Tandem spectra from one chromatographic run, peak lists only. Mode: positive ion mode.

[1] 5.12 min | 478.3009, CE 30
peak;m/z;int
1;88.1118;999
2;99.0444;41
3;99.2436;29
4;140.8942;31

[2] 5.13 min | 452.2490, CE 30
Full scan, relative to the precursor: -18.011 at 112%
peak;m/z;int
1;70.0550;351
2;111.8693;383
3;133.0858;430
4;212.2110;410
5;239.1496;999
6;315.8979;415

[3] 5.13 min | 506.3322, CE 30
peak;m/z;int
1;59.0608;341
2;76.9526;269
3;88.1119;999
4;98.9177;252
5;397.1240;260

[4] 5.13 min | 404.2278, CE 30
peak;m/z;int
1;56.6838;301
2;63.2945;296
3;88.1120;999
4;289.2632;322

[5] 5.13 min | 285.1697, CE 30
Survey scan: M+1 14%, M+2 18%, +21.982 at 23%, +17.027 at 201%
peak;m/z;int
1;53.1444;999

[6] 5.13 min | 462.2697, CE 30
peak;m/z;int
1;88.1118;653
2;102.1276;547
3;162.8259;324
4;402.3365;999

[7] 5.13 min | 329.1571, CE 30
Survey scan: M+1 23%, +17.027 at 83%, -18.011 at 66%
peak;m/z;int
1;68.9464;619
2;149.0316;642
3;176.9889;584
4;238.8762;701
5;264.7059;656
6;329.1565;999

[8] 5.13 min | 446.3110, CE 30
peak;m/z;int
1;55.0288;269
2;59.0604;397
3;88.1119;999
4;102.1273;521
5;152.0062;302
6;330.3812;397
7;390.7574;337
8;424.5088;317

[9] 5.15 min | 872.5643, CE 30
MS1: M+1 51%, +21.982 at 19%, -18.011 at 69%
peak;m/z;int
1;104.1070;17
2;123.1175;18
3;125.0003;18
4;184.0518;32
5;184.0731;999
6;185.0772;29
7;186.0779;18
8;202.1091;17
9;249.8185;13
10;285.1821;18
11;476.3262;14
12;872.5693;39

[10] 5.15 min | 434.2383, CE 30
peak;m/z;int
1;52.0363;402
2;59.0605;444
3;74.0964;556
4;88.1121;999
5;149.0244;678

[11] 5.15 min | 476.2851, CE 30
peak;m/z;int
1;63.8666;520
2;88.1117;999
3;177.1640;590
4;214.3525;541
5;219.7107;570

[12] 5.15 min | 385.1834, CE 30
peak;m/z;int
1;65.8939;427
2;88.1124;483
3;97.0647;999
4;102.1280;527
5;109.0651;572
6;119.0055;413
7;123.0408;658
8;124.0694;489

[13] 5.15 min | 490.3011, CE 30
peak;m/z;int
1;59.0603;413
2;86.0736;385
3;88.1120;999
4;97.0642;362
5;100.0317;339
6;100.1117;391
7;109.0647;406

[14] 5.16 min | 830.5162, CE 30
peak;m/z;int
1;116.9602;25
2;167.8528;27
3;184.0520;29
4;184.0731;999
5;185.0763;48
6;468.1104;23
7;647.4588;123
8;682.4850;27
9;771.4525;33

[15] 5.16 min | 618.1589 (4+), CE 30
peak;m/z;int
1;202.1078;174
2;334.7274;312
3;335.2317;136
4;426.2723;101
5;476.3147;137
6;476.8192;88
7;485.2860;133
8;507.0072;95
9;507.3328;86
10;585.3746;128
11;592.8879;104
12;618.1600;999
13;717.9555;127
14;762.8190;92
15;768.4708;93
16;859.5530;133
17;868.5572;162
18;869.5519;93

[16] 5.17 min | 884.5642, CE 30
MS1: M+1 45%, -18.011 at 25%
peak;m/z;int
1;124.9994;15
2;184.0303;13
3;184.0731;999
4;185.0771;22
5;370.0758;11
6;729.8344;12
7;822.6395;12
8;884.5572;15

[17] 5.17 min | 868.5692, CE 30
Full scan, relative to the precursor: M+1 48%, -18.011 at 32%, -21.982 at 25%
peak;m/z;int
1;104.1066;15
2;125.0004;19
3;166.0741;12
4;176.9260;14
5;184.0517;30
6;184.0732;999
7;185.0758;26
8;202.1083;21
9;505.8996;14
10;685.4810;39
11;868.5609;45

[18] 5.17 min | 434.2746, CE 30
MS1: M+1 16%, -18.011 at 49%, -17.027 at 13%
peak;m/z;int
1;59.0886;351
2;88.1120;999
3;97.0649;544
4;99.0436;382

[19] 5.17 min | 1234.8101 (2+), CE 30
peak;m/z;int
1;184.1695;187
2;202.1075;70
3;285.1812;76
4;385.2693;138
5;467.3469;59
6;485.2884;46
7;668.4424;67
8;750.5241;48
9;800.5331;46
10;942.6302;50
11;1043.1763;54
12;1084.2120;69
13;1234.8127;999
14;1434.9038;44
15;1719.0908;48
16;2001.2845;45
17;2284.4233;56
18;2285.4390;57

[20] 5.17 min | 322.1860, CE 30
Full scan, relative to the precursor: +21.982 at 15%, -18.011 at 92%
peak;m/z;int
1;57.1243;852
2;113.6940;906
3;140.3660;965
4;191.8277;785
5;237.0439;999
6;293.1385;796

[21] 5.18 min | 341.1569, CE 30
peak;m/z;int
1;93.1259;532
2;97.0645;612
3;141.0887;638
4;201.9588;564
5;341.1545;999

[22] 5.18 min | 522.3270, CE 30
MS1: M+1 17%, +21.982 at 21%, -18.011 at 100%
peak;m/z;int
1;57.9061;807
2;88.1120;999
3;99.0442;939
4;245.1963;854

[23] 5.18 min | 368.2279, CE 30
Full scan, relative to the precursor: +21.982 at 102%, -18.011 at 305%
peak;m/z;int
1;84.4984;965
2;115.0755;851
3;123.6270;856
4;124.2002;999
5;131.9191;928

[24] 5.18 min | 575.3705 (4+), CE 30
peak;m/z;int
1;202.1073;728
2;216.1219;560
3;284.1848;206
4;284.6856;320
5;285.1848;153
6;334.7280;543
7;335.2290;212
8;391.7437;325
9;392.2451;171
10;412.2741;174
11;485.2885;315
12;522.0885;200
13;522.5914;206
14;568.3661;144
15;575.3732;999
16;585.3763;299
17;717.9641;336
18;774.9720;266

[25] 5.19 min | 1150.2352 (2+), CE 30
peak;m/z;int
1;166.1589;127
2;184.1693;74
3;202.1066;120
4;216.1227;316
5;285.1805;120
6;298.2000;66
7;367.2581;61
8;385.2686;96
9;467.3515;54
10;485.2848;64
11;499.3017;95
12;668.4519;53
13;768.4643;52
14;901.5811;69
15;999.6287;52
16;1150.2395;999
17;2002.2627;54
18;2116.2964;66

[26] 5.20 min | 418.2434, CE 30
peak;m/z;int
1;59.0603;728
2;88.1120;999
3;95.0863;347
4;97.0651;516
5;102.1274;413
6;154.9897;422
7;244.8249;394

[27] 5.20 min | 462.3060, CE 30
peak;m/z;int
1;56.0432;330
2;64.5865;334
3;70.6681;410
4;88.1120;999
5;102.1279;788

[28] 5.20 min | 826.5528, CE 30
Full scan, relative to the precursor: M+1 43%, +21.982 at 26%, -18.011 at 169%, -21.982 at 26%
peak;m/z;int
1;124.9996;23
2;184.0519;37
3;184.0731;999
4;185.0762;83
5;186.0784;18
6;286.9438;14
7;350.2330;16
8;605.2737;14
9;626.6626;15
10;656.2740;14

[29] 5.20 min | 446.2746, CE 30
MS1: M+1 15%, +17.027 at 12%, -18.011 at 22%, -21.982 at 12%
peak;m/z;int
1;54.6518;298
2;86.1855;292
3;88.1121;999
4;245.8386;260

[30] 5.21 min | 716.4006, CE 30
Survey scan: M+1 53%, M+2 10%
peak;m/z;int
1;81.0334;14
2;83.0490;14
3;89.0595;17
4;95.0490;15
5;111.0438;46
6;119.0854;999
7;120.0885;25
8;129.0543;42
9;133.0646;65
10;133.0847;17
11;184.0731;76
12;199.1115;14
13;237.0966;23
14;251.1122;15
15;263.1107;14
16;271.1367;15
17;285.1694;14
18;303.1805;64

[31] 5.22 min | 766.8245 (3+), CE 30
peak;m/z;int
1;166.1587;134
2;184.0730;362
3;202.1072;358
4;216.1226;586
5;284.1861;180
6;285.1824;202
7;325.7232;135
8;426.2713;127
9;476.3140;201
10;485.2845;227
11;533.3309;148
12;533.8308;127
13;628.7539;134
14;695.4538;137
15;695.7853;153
16;766.8268;999
17;768.4644;152
18;1151.7229;125

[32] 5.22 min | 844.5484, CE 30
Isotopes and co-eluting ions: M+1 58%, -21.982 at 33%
peak;m/z;int
1;104.1068;17
2;124.9994;20
3;184.0731;999
4;185.0765;33
5;661.4730;15
6;844.5445;17

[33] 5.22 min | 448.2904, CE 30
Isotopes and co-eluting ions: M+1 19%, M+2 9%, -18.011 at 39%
peak;m/z;int
1;59.0603;330
2;88.1118;999
3;269.9534;176
4;361.1581;159

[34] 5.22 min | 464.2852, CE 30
peak;m/z;int
1;60.3555;112
2;68.5330;153
3;74.0963;999
4;97.6396;108
5;98.3029;123
6;137.9750;109
7;461.8387;126

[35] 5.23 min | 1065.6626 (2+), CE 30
peak;m/z;int
1;166.1594;199
2;202.1083;150
3;216.1229;726
4;285.1810;229
5;298.2029;249
6;367.2596;118
7;391.7448;114
8;485.2915;109
9;499.3029;132
10;533.3323;95
11;581.3826;117
12;674.9153;119
13;782.4847;117
14;857.5574;109
15;1065.6631;999
16;1548.9453;129
17;1549.9358;99
18;1833.1370;116

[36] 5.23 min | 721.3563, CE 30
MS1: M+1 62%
peak;m/z;int
1;80.1512;54
2;184.0731;84
3;721.3536;999

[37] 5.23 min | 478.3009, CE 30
peak;m/z;int
1;88.1118;999
2;155.0987;26
3;191.1081;25
4;315.6695;28

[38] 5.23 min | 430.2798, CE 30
peak;m/z;int
1;53.5552;245
2;56.5326;231
3;59.3818;268
4;72.0359;247
5;87.2157;261
6;88.1120;999
7;98.6126;257
8;136.2827;253

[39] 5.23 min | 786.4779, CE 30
peak;m/z;int
1;88.1119;227
2;123.1173;25
3;184.0520;28
4;184.0731;999
5;185.0756;48
6;186.0793;23
7;278.8425;27
8;337.2535;31
9;462.2732;40
10;463.2699;26
11;502.1391;24

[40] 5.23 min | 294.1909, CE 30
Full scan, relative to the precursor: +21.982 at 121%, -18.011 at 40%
peak;m/z;int
1;74.4370;944
2;180.4454;911
3;249.2899;926
4;276.2086;999

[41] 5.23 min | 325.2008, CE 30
peak;m/z;int
1;62.9311;797
2;90.0837;900
3;97.0641;999

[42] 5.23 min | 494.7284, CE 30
peak;m/z;int
1;59.0603;999
2;61.9308;587
3;123.1165;884
4;202.1083;791
5;208.0636;547
6;237.0197;589
7;284.6878;570

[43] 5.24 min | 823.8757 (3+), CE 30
peak;m/z;int
1;184.0732;999
2;184.1692;92
3;185.0767;50
4;202.1071;64
5;285.1809;45
6;385.2687;42
7;476.3124;64
8;476.8202;39
9;517.3549;61
10;617.9059;46
11;618.4060;50
12;723.1417;65
13;823.8717;345
14;868.5507;35
15;1001.1382;32
16;1143.2255;46
17;1143.7216;35
18;1151.7267;52

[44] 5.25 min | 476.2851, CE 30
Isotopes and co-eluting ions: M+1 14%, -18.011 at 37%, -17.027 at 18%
peak;m/z;int
1;59.0603;620
2;88.1119;987
3;99.0436;999
4;113.0587;552
5;240.9812;641

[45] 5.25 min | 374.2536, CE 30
peak;m/z;int
1;59.0605;311
2;69.0553;314
3;80.0805;287
4;88.1120;999
5;318.7303;279

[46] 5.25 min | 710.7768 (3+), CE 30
peak;m/z;int
1;184.0732;999
2;202.1076;172
3;216.1229;485
4;284.6830;147
5;285.1843;151
6;325.7232;104
7;391.7428;110
8;426.2745;118
9;432.7842;167
10;485.2849;111
11;533.3290;152
12;533.8377;111
13;639.0645;129
14;639.4114;123
15;639.7332;107
16;710.7728;520
17;916.5701;122
18;982.5757;146

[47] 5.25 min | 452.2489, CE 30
peak;m/z;int
1;58.2199;815
2;62.4746;999
3;91.6435;866
4;176.8256;882
5;207.9641;923
6;224.2790;967
7;336.5402;841

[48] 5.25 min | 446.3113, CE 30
peak;m/z;int
1;64.8905;323
2;88.1122;999
3;163.1107;309
4;239.2247;293
5;270.9190;342
6;388.9779;312

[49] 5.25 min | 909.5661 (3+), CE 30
peak;m/z;int
1;202.1063;169
2;216.1228;263
3;223.2636;116
4;285.1797;152
5;909.5675;999

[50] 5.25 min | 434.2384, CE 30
peak;m/z;int
1;59.0606;828
2;74.0966;999
3;88.1115;923
4;97.0643;560
5;99.0441;647
6;132.8616;519
7;149.0240;679
8;190.9629;486

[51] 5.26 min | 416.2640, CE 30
peak;m/z;int
1;88.1121;999
2;101.0406;356
3;102.1273;349
4;132.1021;704
5;151.1149;295
6;311.2974;522

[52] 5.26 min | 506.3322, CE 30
peak;m/z;int
1;88.1119;999
2;97.0643;374
3;111.0798;377
4;436.8285;399

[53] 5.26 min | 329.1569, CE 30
peak;m/z;int
1;236.9332;574
2;255.1202;999
3;272.8178;675
4;329.1542;738

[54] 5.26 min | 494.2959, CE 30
peak;m/z;int
1;95.0854;875
2;111.0427;838
3;128.8395;897
4;142.8410;824
5;164.8774;999
6;183.9880;852
7;231.9212;908
8;284.1870;895
9;388.6953;986
10;444.6535;993
11;491.7646;913

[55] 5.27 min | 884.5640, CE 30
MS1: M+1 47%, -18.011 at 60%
peak;m/z;int
1;100.1276;11
2;104.1062;16
3;124.9992;17
4;127.9662;12
5;184.0731;999
6;185.0767;14
7;509.6913;13
8;766.4980;20
9;846.3218;13

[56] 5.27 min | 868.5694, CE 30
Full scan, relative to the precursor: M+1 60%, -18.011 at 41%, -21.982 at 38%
peak;m/z;int
1;104.1066;20
2;176.8823;15
3;184.0731;999
4;184.0944;21
5;185.0766;49
6;194.1740;13
7;253.0992;14
8;495.1621;13
9;685.4798;34
10;868.5612;40

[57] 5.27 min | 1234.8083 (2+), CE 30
peak;m/z;int
1;184.1696;359
2;202.1072;129
3;285.1815;143
4;385.2683;142
5;467.3488;71
6;485.2876;53
7;568.3619;66
8;750.5239;57
9;901.0964;58
10;942.1312;54
11;942.6244;52
12;1042.6915;65
13;1084.2247;104
14;1234.8141;999
15;1718.1119;54
16;2001.2524;57
17;2002.2588;64
18;2285.4775;74

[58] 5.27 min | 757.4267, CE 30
peak;m/z;int
1;147.8276;60
2;166.8092;61
3;184.0732;999
4;185.0776;80
5;207.9262;63
6;277.1033;59
7;659.4595;66

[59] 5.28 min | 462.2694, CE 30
peak;m/z;int
1;59.0603;291
2;77.9470;358
3;88.1119;999
4;97.0646;345
5;102.1275;444
6;314.1034;360

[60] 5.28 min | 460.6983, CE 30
peak;m/z;int
1;59.0605;738
2;88.1121;999
3;102.1272;543
4;119.0852;995
5;123.1168;501
6;202.1072;452
7;400.9609;382

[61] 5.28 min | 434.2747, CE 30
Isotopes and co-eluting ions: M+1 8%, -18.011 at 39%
peak;m/z;int
1;74.0964;524
2;88.1119;999
3;97.0323;370
4;297.3663;408
5;391.7156;404

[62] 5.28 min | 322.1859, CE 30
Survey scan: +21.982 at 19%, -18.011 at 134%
peak;m/z;int
1;52.2468;813
2;101.0603;999
3;175.7975;988

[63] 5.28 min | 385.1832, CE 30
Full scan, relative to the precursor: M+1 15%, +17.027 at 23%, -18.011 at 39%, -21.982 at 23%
peak;m/z;int
1;55.9382;517
2;88.1117;891
3;97.0645;999

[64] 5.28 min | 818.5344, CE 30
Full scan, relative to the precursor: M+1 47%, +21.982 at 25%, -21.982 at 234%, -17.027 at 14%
peak;m/z;int
1;86.0964;47
2;102.0909;84
3;120.0574;25
4;123.1171;43
5;124.9999;19
6;146.9819;17
7;166.1595;53
8;184.0519;31
9;184.0732;999
10;185.0766;41
11;202.1068;34
12;367.2593;24
13;385.2725;14
14;485.2858;14
15;635.4643;68
16;800.5325;82
17;801.0375;78
18;818.5347;29

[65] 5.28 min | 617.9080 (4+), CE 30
peak;m/z;int
1;179.8842;148
2;184.0731;138
3;184.1702;140
4;227.2074;124
5;227.5907;109
6;334.7267;205
7;476.3186;180
8;585.3915;147
9;617.9075;999
10;758.0266;138
11;1469.7466;155

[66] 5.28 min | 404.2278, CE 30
peak;m/z;int
1;59.0602;292
2;75.9507;251
3;88.1119;999
4;113.0599;301
5;170.9685;250
6;242.1462;260

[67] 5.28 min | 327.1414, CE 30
peak;m/z;int
1;60.4863;906
2;95.3874;999
3;119.8752;919
4;312.3181;885

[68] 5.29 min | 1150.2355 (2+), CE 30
peak;m/z;int
1;166.1592;160
2;184.1697;293
3;202.1078;119
4;216.1223;322
5;284.1872;76
6;285.1803;167
7;298.2018;119
8;367.2584;82
9;385.2712;106
10;467.3497;55
11;499.3013;106
12;568.3628;90
13;768.4609;57
14;851.5356;59
15;942.6273;70
16;999.6345;90
17;1150.2400;999
18;1832.1562;62

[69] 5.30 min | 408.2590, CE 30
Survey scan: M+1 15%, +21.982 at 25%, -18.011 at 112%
peak;m/z;int
1;59.0778;907
2;107.9658;999
3;143.9049;900
4;263.1361;935
5;397.8167;938

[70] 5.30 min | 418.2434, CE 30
peak;m/z;int
1;74.0963;564
2;86.9815;406
3;88.1118;999
4;132.1015;477
5;154.8419;366
6;165.8359;404

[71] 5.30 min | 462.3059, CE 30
peak;m/z;int
1;88.1120;999
2;102.1274;557
3;115.0739;333
4;188.2205;349

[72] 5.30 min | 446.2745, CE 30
peak;m/z;int
1;59.0603;266
2;73.7059;252
3;88.1119;999
4;102.1278;345
5;272.3765;235
6;291.5381;225

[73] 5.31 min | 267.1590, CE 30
peak;m/z;int
1;53.9415;837
2;109.1012;999
3;123.0814;949

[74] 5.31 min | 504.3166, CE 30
peak;m/z;int
1;55.0406;418
2;59.0604;463
3;88.1119;999
4;216.0587;412
5;237.8009;422
6;390.8302;420
7;489.1064;382

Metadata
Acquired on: Thermo Orbitrap ID-X Tribrid
Study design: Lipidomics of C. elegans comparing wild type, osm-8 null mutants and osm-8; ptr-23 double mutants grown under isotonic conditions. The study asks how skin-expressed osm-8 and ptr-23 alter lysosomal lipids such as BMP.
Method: positive mode lipidomics, C18
Run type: pooled QC
This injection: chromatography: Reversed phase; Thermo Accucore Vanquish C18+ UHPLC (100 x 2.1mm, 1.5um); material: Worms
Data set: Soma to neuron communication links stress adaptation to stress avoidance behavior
